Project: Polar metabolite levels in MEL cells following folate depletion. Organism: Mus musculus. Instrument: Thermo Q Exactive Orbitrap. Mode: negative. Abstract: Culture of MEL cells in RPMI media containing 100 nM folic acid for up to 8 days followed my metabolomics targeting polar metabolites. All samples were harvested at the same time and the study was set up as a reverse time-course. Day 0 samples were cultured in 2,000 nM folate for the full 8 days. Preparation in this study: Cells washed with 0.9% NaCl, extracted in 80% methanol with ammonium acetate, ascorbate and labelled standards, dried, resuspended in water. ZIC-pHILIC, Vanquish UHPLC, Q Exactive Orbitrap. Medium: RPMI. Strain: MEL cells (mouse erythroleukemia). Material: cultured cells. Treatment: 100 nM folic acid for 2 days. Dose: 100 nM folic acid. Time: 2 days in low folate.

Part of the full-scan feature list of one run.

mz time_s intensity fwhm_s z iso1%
94.981 6 8.4e6 7 - -
166.055 14 8.0e5 22 - -
94.981 24 8.4e6 9 - -
166.055 33 8.7e5 9 - -
94.981 38 9.0e6 12 - -
166.055 43 8.2e5 9 - -
94.981 66 9.5e6 27 - -
166.055 70 8.9e5 13 - -
172.958 75 9.1e5 9 - -
122.968 75 7.9e5 30 - -
166.055 87 9.4e5 67 - -
122.968 87 7.5e5 13 - -
100.986 90 2.0e6 157 - -
819.525 95 3.3e6 10 1 50
865.511 95 2.6e6 9 1 56
793.509 95 8.1e5 10 1 49
463.266 95 6.1e5 9 2 52
465.306 97 7.7e5 11 1 32
782.505 97 7.3e5 13 1 45
806.505 97 6.6e5 11 1 62
832.519 97 6.1e5 11 - -
883.542 98 2.0e6 11 1 50
745.508 98 1.5e6 11 1 56
773.541 98 1.4e6 11 1 45
808.520 98 1.1e6 11 1 45
833.524 98 6.8e5 13 - -
909.557 98 6.4e5 13 1 50
747.523 100 2.5e6 13 1 50
365.344 100 2.1e6 11 1 30
885.557 100 2.0e6 13 1 53
339.201 100 1.2e6 14 1 23
764.528 100 1.1e6 14 1 45
834.534 100 1.0e6 13 1 78
367.360 100 7.5e5 11 1 28
339.328 100 7.3e5 11 1 24
732.488 100 7.0e5 13 1 43
760.522 100 6.6e5 14 1 36
325.185 101 4.6e6 13 1 18
792.547 101 3.3e6 14 1 46
820.577 101 2.8e6 16 1 46
818.562 101 2.7e6 14 1 48
846.595 101 2.0e6 14 1 49
738.514 101 9.4e5 11 1 41
790.530 101 8.8e5 13 1 47
861.558 101 8.5e5 14 1 56
844.579 101 8.0e5 13 1 54
283.265 103 1.0e7 13 1 18
311.170 103 2.9e6 14 1 21
341.307 103 1.3e6 11 1 23
297.154 103 1.1e6 11 1 17
343.323 103 1.0e6 10 1 22
806.598 103 7.1e5 19 1 53
778.567 103 7.0e5 16 1 42
281.249 104 3.2e6 13 1 20
265.149 104 1.6e6 13 1 13
389.329 104 7.9e5 11 1 24
269.249 104 6.8e5 14 1 19
89.025 104 6.6e5 127 - -
255.234 105 1.9e7 13 1 18
298.944 105 1.5e7 7 1 5
94.981 105 1.0e7 26 - -
374.246 105 6.7e6 13 1 22
315.291 105 3.7e6 14 1 20
253.218 105 1.2e6 14 1 17
227.202 107 2.4e6 11 1 14
241.218 107 1.6e6 13 1 18
299.260 107 1.1e6 13 1 23
205.160 108 3.7e6 14 1 16
239.060 108 1.9e6 13 - -
291.125 108 7.7e5 14 2 40
293.177 110 7.0e6 11 1 18
199.171 110 2.2e6 10 1 14
599.323 110 1.9e6 17 1 31
597.307 110 1.9e6 16 1 30
277.145 110 9.6e5 9 1 17
297.148 111 8.9e5 7 1 13
571.292 111 6.5e5 16 1 28
496.270 111 6.4e5 16 1 27
582.344 113 1.4e6 19 1 31
584.360 113 7.4e5 22 1 29
557.332 114 8.3e5 20 - -
185.155 115 1.1e6 11 1 12
409.238 115 6.8e5 19 1 21
395.258 115 6.7e5 17 1 22
498.291 117 7.1e5 13 1 35
157.124 118 1.1e7 9 1 10
165.041 118 6.8e6 7 1 4
556.329 118 2.7e6 20 - -
542.348 118 7.7e5 20 1 29
166.041 118 7.1e5 7 - -
171.140 120 2.1e7 10 1 11
270.118 120 1.1e6 9 1 16
228.198 120 6.2e5 10 1 13
143.108 123 1.0e7 12 1 9
448.309 124 8.5e5 13 1 33
242.177 126 3.6e6 7 1 14
94.981 127 1.1e7 30 - -
129.093 128 8.6e6 6 1 8
95.980 128 6.4e5 109 - -
378.243 130 8.8e5 10 1 18
